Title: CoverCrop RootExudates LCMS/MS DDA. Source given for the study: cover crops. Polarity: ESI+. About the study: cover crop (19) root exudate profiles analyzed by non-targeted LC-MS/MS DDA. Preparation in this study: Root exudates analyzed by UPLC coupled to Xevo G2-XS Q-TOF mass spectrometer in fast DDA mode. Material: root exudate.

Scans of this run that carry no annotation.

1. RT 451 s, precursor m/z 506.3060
497.7954 13
489.2788 23
488.0697 10
466.2324 10
463.3157 14
453.2625 19
447.2321 10
444.7833 10
425.0923 18
415.1688 26
409.2165 10
408.2690 10
407.2435 20
393.2078 10
391.2456 15
390.0475 11
368.1694 10
365.0998 20
348.9814 11
341.1097 10
336.1882 11
330.1650 13
327.1397 12
300.2125 21
287.1001 19
279.0706 10
276.1689 18
265.1104 100
263.1384 18
254.0920 10
236.1701 13
229.0557 17
227.0214 11
216.1252 12
208.0886 10
206.1173 12

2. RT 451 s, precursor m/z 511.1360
494.3744 18
482.7418 14
482.2180 16
471.2645 29
471.2350 14
453.1122 36
450.2326 14
446.2412 16
429.2596 16
424.1479 16
420.1876 19
411.1815 14
409.2006 14
395.2486 16
392.2077 26
386.1861 16
379.2044 14
327.1211 14
323.2872 16
323.1511 21
297.9611 14
290.1886 17
288.1927 15
276.7399 20
274.1230 18
266.1098 25
265.1103 100
262.1246 14
230.0586 14
215.0633 14
207.0776 39
189.0496 24
173.1209 22
152.0801 22
139.1140 21
81.0744 14

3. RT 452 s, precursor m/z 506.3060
488.2641 14
477.2895 10
471.2726 9
471.1830 8
466.1203 8
465.2586 8
455.7271 8
418.2382 12
410.2530 25
408.2606 10
406.1374 9
368.1809 8
366.1088 8
349.2232 8
329.2469 9
318.1923 10
301.3748 14
283.0700 10
267.1118 12
266.1141 16
265.1096 100
265.0959 14
246.1680 7
229.0543 22
200.1492 8
197.0503 13
189.0537 13
187.1097 8
178.0633 10
177.0930 7
149.0331 20
146.1096 10
146.0859 9
133.0911 16
127.0068 7
83.0538 41

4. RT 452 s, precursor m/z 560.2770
551.2878 63
543.3138 51
524.2183 45
521.1706 46
476.1693 38
469.1243 45
456.3597 46
434.1845 37
415.2334 65
413.1328 54
412.2472 51
395.2192 38
393.2034 40
390.1060 57
373.2227 43
366.1908 43
363.1488 57
355.2184 48
351.1811 58
350.1501 58
346.3100 48
346.1417 42
343.6773 57
332.1656 52
317.2300 86
268.0808 43
228.2321 100
219.1841 49
215.1020 58
213.1218 49
207.0655 88
185.1342 43
171.1122 60
163.0431 37
156.1048 65
154.0584 40

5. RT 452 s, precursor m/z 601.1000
573.2832 61
566.2892 59
557.1663 49
521.2735 49
498.2410 92
481.2886 100
456.0311 47
439.2124 57
435.3330 47
435.2330 57
435.1003 86
434.2262 61
421.1666 49
412.1490 57
407.7227 84
392.1331 53
389.2297 67
361.0895 53
357.1392 45
323.1881 53
301.1412 49
267.2089 49
267.0926 84
263.1388 53
263.1078 47
225.0250 49
219.1809 94
216.0877 51
210.0829 86
163.0436 49
153.0938 80
149.0331 59
147.1072 59
140.0709 51
133.0906 73
103.0408 92

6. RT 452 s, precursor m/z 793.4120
793.4177 100
779.1920 1
777.4340 1
777.2960 2
758.3088 1
757.4583 1
753.1504 2
733.4214 2
726.4730 1
715.4830 1
713.2859 3
708.3764 2
688.3466 1
685.1946 3
683.2051 1
670.9460 1
642.9512 1
616.6401 2
609.5879 1
600.5830 1
597.2444 1
570.2589 1
561.2724 1
553.2550 1
541.0782 1
520.2391 1
510.5173 1
468.3072 4
468.2153 1
459.1636 1
444.9736 2
419.2479 2
352.0746 1
311.2005 2
229.0568 1
181.0899 1

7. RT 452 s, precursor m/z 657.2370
648.8058 51
640.3047 59
623.9296 67
613.3755 76
604.3594 53
597.3683 63
555.3391 49
554.1973 49
519.1395 92
517.6653 49
515.2632 56
496.0959 53
494.1846 82
464.2105 51
422.7404 49
421.2095 63
399.1643 94
397.1937 94
388.2290 100
383.1765 80
348.1831 73
348.0590 47
336.1810 98
298.2683 57
275.1342 55
266.1786 67
253.1215 69
233.0496 67
229.0577 63
228.1239 49
210.1520 88
207.0622 87
193.1252 57
192.1020 51
129.0486 47
99.0507 67

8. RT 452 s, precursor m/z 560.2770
558.4470 99
551.7965 39
551.3007 56
551.2802 38
550.4613 33
542.4316 47
532.2867 38
531.7767 77
531.2797 100
519.1870 60
502.2172 35
463.2492 36
461.7529 33
461.1542 32
413.1202 33
411.0934 44
406.2122 42
401.2159 39
400.9910 35
398.7495 42
390.7497 36
389.1679 56
389.1551 71
374.2448 59
369.2202 69
317.0872 34
265.1116 87
262.1326 39
248.1042 35
244.1163 34
233.1218 32
221.1354 32
215.1239 41
202.0407 51
149.0259 65
125.1109 48

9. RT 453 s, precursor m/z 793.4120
793.4230 100
783.7366 2
776.2324 3
766.5248 2
766.3837 2
759.3897 4
753.3010 2
751.4274 2
741.2231 2
732.0533 2
694.3062 2
688.9233 1
686.7407 1
680.9291 4
671.8765 1
632.7284 2
617.3346 3
600.0627 1
587.0396 1
504.2063 3
489.4448 2
472.5626 1
471.1526 1
464.2411 2
449.0909 1
447.1629 1
440.1559 2
421.0649 1
416.6902 3
399.2078 3
368.1145 1
356.1324 1
267.1696 2
193.1231 2
177.1683 1
104.0762 1

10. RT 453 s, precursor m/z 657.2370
646.5120 44
621.3900 71
612.3535 78
608.6628 51
605.3010 40
601.2111 35
565.1696 44
538.2322 47
537.2601 34
534.7211 38
531.4783 31
502.2428 43
493.1667 81
423.2483 31
416.7167 100
409.2447 34
406.1397 39
382.0712 31
359.2303 36
348.1791 31
336.0795 31
319.1493 35
316.1989 31
298.2149 36
294.0494 43
289.1121 43
265.1090 93
229.0457 68
217.1657 34
217.1253 32
215.0847 36
207.0641 58
193.0514 35
135.1088 31
133.0929 43
127.0767 56

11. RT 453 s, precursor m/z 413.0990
378.1696 10
373.2456 7
373.1512 9
372.2467 11
367.2523 9
356.0904 13
355.0846 24
332.9927 7
327.3914 9
315.2306 6
298.0488 25
297.1826 7
297.0487 46
297.0357 73
297.0197 10
292.1064 13
286.1451 7
282.1458 6
264.0950 6
255.1108 7
247.1341 6
247.1092 9
234.0861 8
233.0480 6
229.0589 7
216.0774 6
207.0642 30
190.0680 38
189.0672 9
189.0542 70
149.0356 24
149.0233 100
149.0130 15
126.0640 7
121.0286 11
119.0844 6

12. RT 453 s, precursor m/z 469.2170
443.2316 45
437.2307 33
434.2488 39
387.2385 100
384.9432 43
383.2241 38
376.1337 32
375.1041 72
371.1274 34
365.2527 39
353.2396 41
340.9952 37
317.1365 32
270.0774 33
261.1087 63
253.1065 32
239.1247 68
226.1036 32
225.0984 57
223.1857 38
220.1937 55
213.1250 32
211.0961 47
211.0667 37
208.1290 38
207.0712 83
197.0768 37
184.9925 47
157.0991 39
149.0313 41
145.0964 32
135.0739 34
133.0705 37
122.1068 33
121.0342 38
112.1162 53

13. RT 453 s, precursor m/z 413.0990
399.1629 24
396.3311 11
396.1521 6
395.2806 7
395.1894 10
395.1710 6
373.2625 18
373.2130 6
355.0864 37
347.2239 6
331.7612 6
329.0386 6
298.0413 14
297.0417 100
291.1959 7
281.0543 7
281.0429 6
254.0618 7
245.9615 9
232.9878 7
231.1474 7
218.0766 6
207.0684 33
189.0571 58
173.0458 9
171.0475 6
163.1164 10
158.1614 6
149.0251 62
147.9934 6
135.0502 6
121.0292 26
115.0772 6
115.0538 6
109.1013 6
103.0810 6

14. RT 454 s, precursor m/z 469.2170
469.2228 100
452.3247 29
451.2956 51
424.1632 19
420.2066 16
401.1791 22
391.1952 19
384.1101 14
373.2716 20
371.1181 23
358.1320 34
355.0835 19
353.1647 21
344.1378 14
327.1177 16
313.1778 38
302.1480 18
269.1080 22
267.1291 17
261.1082 14
260.1616 16
259.1724 15
259.1085 14
253.1011 17
247.0578 27
245.1203 18
239.1319 14
225.1129 19
225.0826 22
224.1535 15
224.1297 19
221.0870 24
203.0468 23
189.1760 16
157.0817 15
123.0766 22

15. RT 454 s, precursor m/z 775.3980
755.2925 1
718.2278 1
655.2493 1
620.1914 1
435.1115 2
414.2029 1
408.2161 1
400.2025 24
400.1891 6
399.2002 100
394.2639 2
361.1749 1
229.0418 2
138.0964 2
133.0538 1

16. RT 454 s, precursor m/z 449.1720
441.2043 34
431.2681 41
426.2390 45
409.2264 24
409.1940 43
408.2021 100
408.1715 27
391.2170 38
383.2144 24
376.2192 41
350.1891 31
349.1097 32
343.0832 29
329.1400 45
322.2370 31
308.1616 40
283.0518 39
267.0623 27
257.0728 24
254.0558 46
247.0369 25
228.1067 77
210.1499 32
207.0590 36
205.1187 39
201.0978 33
195.0686 28
195.0084 36
187.1164 29
171.1037 25
170.0833 26
166.0878 28
162.0541 24
161.0307 31
99.0458 23
97.1003 23

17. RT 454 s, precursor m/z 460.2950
442.2668 48
433.2047 26
420.2458 50
419.2026 41
402.1341 39
379.2107 65
379.1328 44
378.2480 50
376.1600 25
374.1412 23
370.2284 34
362.2649 33
361.3172 28
361.1763 100
361.1583 54
302.1302 23
299.0758 33
293.1730 29
275.1327 46
255.1745 41
255.1360 24
243.0476 32
235.0024 31
227.1122 22
209.1220 25
203.1975 28
201.1202 26
197.1249 25
164.1193 25
161.0876 22
133.0862 83
129.0275 38
113.0613 42
99.0824 25
91.0555 34
83.0866 28

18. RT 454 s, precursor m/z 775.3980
775.4066 4
730.3275 1
695.2311 2
645.8030 2
631.3173 1
618.1779 1
601.1257 1
598.6309 2
536.7820 1
493.2880 1
459.3335 1
443.1562 2
416.2177 1
412.2159 1
400.2007 17
399.2003 100
327.0840 1
295.1549 1
275.1347 1
265.1059 2
207.0798 1
207.0713 3

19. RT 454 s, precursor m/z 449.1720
413.2575 34
409.2455 38
406.2212 100
404.2276 46
404.1081 43
402.2643 69
393.1669 71
393.1525 42
369.6518 34
368.0833 35
359.2202 35
349.1668 32
321.1814 58
307.2412 63
287.1637 40
282.1263 37
264.0586 66
247.1863 37
235.1195 43
230.0701 42
221.0508 34
209.0895 60
207.1526 42
207.0673 69
189.1339 45
157.1098 71
155.0930 52
149.0338 34
140.0656 32
127.1140 51
127.0761 52
123.0839 32
119.0860 37
105.0767 51
95.0863 60
83.0486 48

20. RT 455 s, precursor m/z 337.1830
320.2857 9
320.1697 6
313.1027 14
301.1662 5
296.1374 6
296.1253 7
294.2259 14
293.2026 8
291.1945 7
279.1932 6
278.1835 6
263.1337 9
259.1492 5
254.0758 6
250.1228 6
239.1856 5
209.0935 16
207.1282 5
198.1046 5
191.1653 5
191.0361 7
171.0600 5
163.0710 6
154.0947 7
149.0878 8
129.0679 6
127.1104 16
119.0816 8
110.1099 5
110.0975 6
109.1031 100
106.9893 9
98.9843 65
83.0898 6
80.9729 14
67.0604 9

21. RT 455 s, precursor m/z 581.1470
573.3226 16
572.3322 19
563.3967 24
563.3401 17
560.7720 22
553.2848 48
495.1244 12
492.1406 14
439.2467 25
436.1028 13
435.1043 37
414.1354 21
413.1281 12
396.0869 25
395.0709 100
380.1302 14
367.2627 24
354.7394 28
345.1777 31
330.0758 16
321.1783 13
277.9213 17
270.1358 13
265.1232 18
265.1099 38
230.0632 11
229.0512 80
229.0372 17
219.7527 22
207.0632 66
198.0921 12
189.1662 16
171.0029 12
107.9762 18
99.0871 15
89.0661 15

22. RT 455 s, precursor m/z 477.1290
459.3004 15
437.1966 85
437.1853 31
420.1964 16
419.1722 15
409.0898 23
396.1746 42
395.1650 41
395.1512 39
394.9620 27
378.1498 14
377.1518 47
354.0789 17
353.2259 19
352.2307 21
352.2145 17
333.1747 23
330.1412 93
330.1211 24
329.1640 19
329.1493 78
329.1288 100
317.1524 19
278.0698 27
275.1296 17
271.1305 16
265.1138 32
241.1560 24
208.2088 15
200.9976 19
199.0974 31
179.1120 18
171.0814 23
114.0536 21
91.0530 15
71.0886 14

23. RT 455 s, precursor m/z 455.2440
439.1667 5
438.2051 5
423.0922 6
422.7482 6
415.2023 7
408.2864 6
394.2467 5
390.1960 7
373.8002 5
369.2150 7
352.2107 5
351.1308 6
334.1147 23
333.1081 100
333.0938 69
332.1219 5
320.0958 17
287.1129 6
286.0315 5
277.1439 8
275.1663 5
259.2054 7
247.1529 5
239.1870 5
222.1126 6
221.1537 5
217.1048 8
213.1255 5
210.1589 5
188.0297 5
185.1364 5
179.1461 8
173.0839 5
135.8776 5
124.0827 6
69.0017 5

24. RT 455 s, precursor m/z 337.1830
320.1963 8
309.2291 13
297.1703 15
296.1425 24
296.1265 10
265.2005 8
255.0868 9
254.1211 8
251.1546 10
239.1832 7
231.0767 8
224.2099 9
221.1187 10
210.1285 19
209.0910 7
199.0370 11
197.1083 15
196.1071 7
191.0457 8
189.1287 8
180.1090 23
180.0916 9
171.1427 12
171.0840 8
161.1360 12
147.1186 8
143.0096 7
135.0351 7
127.1159 11
115.0290 9
109.1085 9
109.1012 49
98.9842 100
83.0942 13
82.0787 9
69.0712 29

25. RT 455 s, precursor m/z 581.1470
573.3047 17
566.7024 17
563.2675 20
560.2993 20
554.3726 17
546.4049 17
545.4097 15
544.2522 16
505.3059 22
472.2855 19
463.0904 21
459.1592 16
454.1659 15
437.2193 20
435.1002 26
433.2753 28
402.2227 22
396.0847 28
395.0960 14
395.0667 33
394.1804 20
383.2499 17
375.1607 15
364.2244 15
353.2820 15
347.2915 22
333.7968 34
315.1682 18
265.1101 60
254.1259 26
231.0715 60
229.0521 100
229.0421 60
207.0635 32
185.1372 30
179.1163 25

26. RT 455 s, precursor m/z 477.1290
437.2437 5
437.1968 4
437.1830 11
432.2519 3
420.1289 9
395.1586 8
377.1460 7
371.6588 4
362.2441 3
360.2396 3
355.0742 4
352.2130 15
338.2109 8
336.1371 3
330.1449 15
329.1409 100
327.1024 5
317.2281 4
305.1750 4
295.1992 4
278.1036 3
274.9082 4
271.1207 7
266.2081 3
265.0928 4
259.1938 5
259.0914 3
245.1262 10
243.0978 3
229.1562 5
209.0776 3
192.1417 3
166.1057 3
151.0958 3
139.0741 3
126.0869 3

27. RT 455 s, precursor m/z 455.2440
441.0426 6
438.1755 8
437.2991 6
415.2059 14
415.1553 6
403.9601 7
403.2416 5
397.2058 9
381.2000 10
373.1479 9
358.2850 6
354.1465 15
351.1908 6
337.0056 7
333.1403 6
333.1198 24
333.1057 100
328.1462 6
327.2477 27
327.1357 5
310.7030 8
295.2598 7
290.1481 6
270.1316 7
251.1794 7
235.1790 5
177.1086 7
158.9596 7
158.1194 6
147.0026 5
139.0725 9
138.0949 6
124.0824 6
122.0655 8
121.0349 7
106.8925 6

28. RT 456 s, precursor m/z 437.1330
421.0880 45
419.2341 52
397.1659 67
377.2932 44
360.1858 56
359.7827 67
352.7307 62
349.2126 48
349.1988 50
337.2519 80
330.2495 39
321.1757 91
313.2610 41
301.1827 41
295.1674 45
292.2071 77
277.0651 50
264.1806 89
235.1796 41
232.1323 52
213.0413 50
212.1329 61
207.0699 89
206.1229 45
203.1735 37
197.0410 100
184.0582 37
182.1106 37
169.0505 44
145.0747 59
124.0554 59
123.1195 53
121.0678 66
109.0989 37
97.1010 47
81.0385 52

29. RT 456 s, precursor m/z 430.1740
414.1107 21
390.2314 21
361.7108 26
357.1678 26
355.1548 19
353.0229 40
341.1729 23
339.1102 21
331.0956 100
315.1588 23
309.7881 25
308.1883 20
306.9836 40
304.1580 19
303.0745 33
297.0503 19
281.1503 28
275.1114 26
265.1107 24
233.1294 28
227.0721 21
221.1501 19
218.1008 20
204.1293 26
204.0335 33
193.1225 19
193.0996 19
191.1073 23
182.1487 29
180.1076 23
171.0074 28
155.0660 19
154.0831 19
140.1056 29
133.0637 38
79.0567 33

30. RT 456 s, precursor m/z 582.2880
573.3113 59
567.3000 24
566.3219 15
565.3198 14
543.1457 49
542.1390 15
538.2827 14
485.2242 25
470.3521 15
467.1938 18
451.2129 16
440.2551 46
439.1558 18
438.1722 31
436.1228 23
419.1564 24
395.2452 14
389.2148 14
386.1744 26
385.1824 15
370.1416 23
365.1195 18
356.1385 38
336.6862 22
311.1262 15
277.1006 25
277.0759 19
267.1142 21
266.1087 17
265.1111 100
223.1379 16
214.2236 13
189.1015 16
187.1134 16
177.1178 14
115.0472 24

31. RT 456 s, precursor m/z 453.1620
438.2299 21
416.2945 17
413.1704 17
412.2203 17
410.2003 18
409.3333 14
409.1968 16
378.1856 32
372.0282 15
371.2362 16
371.1449 15
354.2444 27
328.1826 28
321.1676 17
305.1768 24
275.2020 17
269.1322 15
240.1138 14
238.1837 15
236.1096 19
232.1411 100
227.1847 15
226.1082 17
207.0682 14
207.0605 15
205.9696 24
189.0946 15
179.0623 21
177.1407 29
171.0812 19
164.1481 21
161.0706 17
152.1015 15
135.1178 14
121.0990 13
97.1035 16

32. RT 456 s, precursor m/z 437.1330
429.8980 44
420.2131 32
402.2080 61
392.2583 32
391.2492 32
356.1853 73
355.1038 33
354.9836 53
353.1570 32
349.2503 48
345.1013 32
336.2263 47
334.0334 40
325.3210 32
319.0936 33
317.1188 37
310.1874 31
310.0715 32
303.1019 36
265.9183 35
263.1551 41
256.0896 35
255.2543 52
248.1432 40
247.0742 33
231.1182 39
229.1646 36
216.0245 47
209.0767 31
208.0904 100
197.0499 37
189.0643 35
154.0473 32
149.0281 60
129.0695 32
100.1124 31

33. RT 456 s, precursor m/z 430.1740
413.2945 56
413.2174 39
390.2130 36
389.1945 98
381.0266 40
355.1593 63
353.0457 55
349.2655 69
349.1590 40
331.1718 52
331.1136 36
330.2028 36
329.2134 36
321.0343 47
315.1237 44
307.0235 36
305.1738 39
304.1567 63
282.1604 100
279.1492 55
277.1267 68
271.0571 39
258.1363 45
251.0846 40
250.1405 34
249.0675 34
207.0662 40
203.1881 37
201.1227 44
197.1015 48
194.1105 36
189.1405 61
179.1035 34
166.0794 34
134.0792 42
112.1218 42

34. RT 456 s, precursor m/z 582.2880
564.3748 29
553.2945 52
551.1898 50
547.2056 27
543.1709 72
541.3256 31
530.6226 34
525.1252 35
508.2827 97
508.2471 41
499.1967 39
483.2911 34
468.5437 27
460.7398 77
435.1184 35
426.2713 32
423.2044 27
413.3333 79
383.2499 38
377.1062 32
333.7842 27
319.0870 28
318.1198 41
301.1289 33
275.1195 28
266.1144 28
265.1133 100
265.0953 49
253.0933 28
229.0526 45
229.0422 38
207.0728 30
207.0658 68
204.7752 27
142.0684 26
118.0941 40

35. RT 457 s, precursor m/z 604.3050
596.2283 5
595.8152 10
569.2732 5
560.1810 8
541.1867 7
534.2507 6
532.7975 9
525.2840 9
506.1931 11
501.2177 7
485.1504 13
484.3247 5
470.2725 8
438.3284 6
417.2182 15
413.1303 100
408.0618 6
381.1301 10
363.1100 5
361.1302 8
360.1490 6
359.0891 6
355.0867 5
355.0685 11
351.0407 11
310.0859 6
310.0108 14
301.0821 8
295.0645 5
265.1088 12
229.0362 6
207.0947 7
207.0671 10
149.0254 12
133.0908 7

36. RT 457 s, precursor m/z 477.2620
477.2610 100
460.3477 30
460.2700 21
437.2250 22
426.1473 22
423.7105 51
402.1793 29
401.1123 35
395.2526 21
395.1680 62
395.1495 26
382.1168 22
378.2272 34
377.1539 53
367.1798 22
339.1565 23
339.1360 21
330.1146 21
329.1328 55
289.1733 21
277.1729 23
265.1083 27
261.1346 37
243.2031 21
233.1804 36
217.0873 26
215.0457 20
208.9031 21
206.0800 23
164.9236 21
164.0209 20
146.0648 23
138.0947 31
131.0525 56
121.0996 30
119.0891 36

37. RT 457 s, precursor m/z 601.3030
584.2639 26
583.2942 27
583.2523 30
580.3438 100
564.3137 24
561.8458 29
561.3303 26
543.7936 23
514.1046 23
503.3146 39
495.2556 46
488.2865 41
471.2893 28
456.2610 35
453.1308 44
435.1030 25
413.1294 31
402.2046 28
397.6502 24
377.1984 25
356.0730 24
333.0981 43
311.1488 36
309.2202 27
305.0831 25
290.6798 42
258.1361 36
234.0850 25
229.0504 70
207.0585 29
205.0839 27
202.1139 36
133.0915 29
126.0970 29

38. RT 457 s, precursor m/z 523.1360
506.2579 5
506.2250 5
463.3032 9
451.1142 8
451.0972 23
442.1557 5
418.2641 4
418.1689 4
407.1300 4
404.1140 16
403.1018 100
401.1295 4
395.1596 5
387.0448 5
384.1912 5
367.1271 7
351.1856 5
327.1355 6
327.1145 8
307.1486 5
294.2848 5
249.1449 4
241.0026 5
230.0546 7
229.1760 4
229.0470 39
227.1258 9
213.1138 7
207.0625 15
206.1008 13
190.0628 4
165.0951 8
163.1137 6
149.0224 6
146.0712 5
133.0878 4

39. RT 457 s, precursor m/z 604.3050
604.3065 100
582.3151 6
575.3207 6
565.1248 5
563.1117 11
548.7936 12
546.1065 5
529.3301 10
528.1763 9
523.3416 7
504.3793 6
494.7514 6
492.1146 7
473.2290 5
471.1725 16
462.7753 7
459.7280 10
422.1299 11
414.1163 14
413.1270 44
393.1664 6
388.1786 8
383.2126 8
363.1126 6
355.0742 10
344.6720 5
250.1702 5
229.0540 7
216.2035 5
213.0458 7
207.0704 7
190.1043 7
179.0672 6
161.1178 6
161.0943 8
147.1139 5

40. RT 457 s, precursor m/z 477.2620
469.2444 27
449.3137 42
436.2843 25
435.0338 33
433.2295 26
407.9839 36
395.2256 79
395.1597 28
391.1980 43
380.2251 25
378.1620 24
377.1525 100
377.1347 30
371.1190 30
364.2226 41
361.1606 24
351.1748 28
348.1627 25
314.1195 41
311.0874 26
303.1124 30
289.1658 24
265.1252 76
263.0942 34
250.1537 31
222.1134 24
194.1117 29
183.9900 28
179.0701 28
177.9586 29
169.0550 36
164.1453 27
149.0321 27
138.0582 34
135.1248 28
108.0521 28
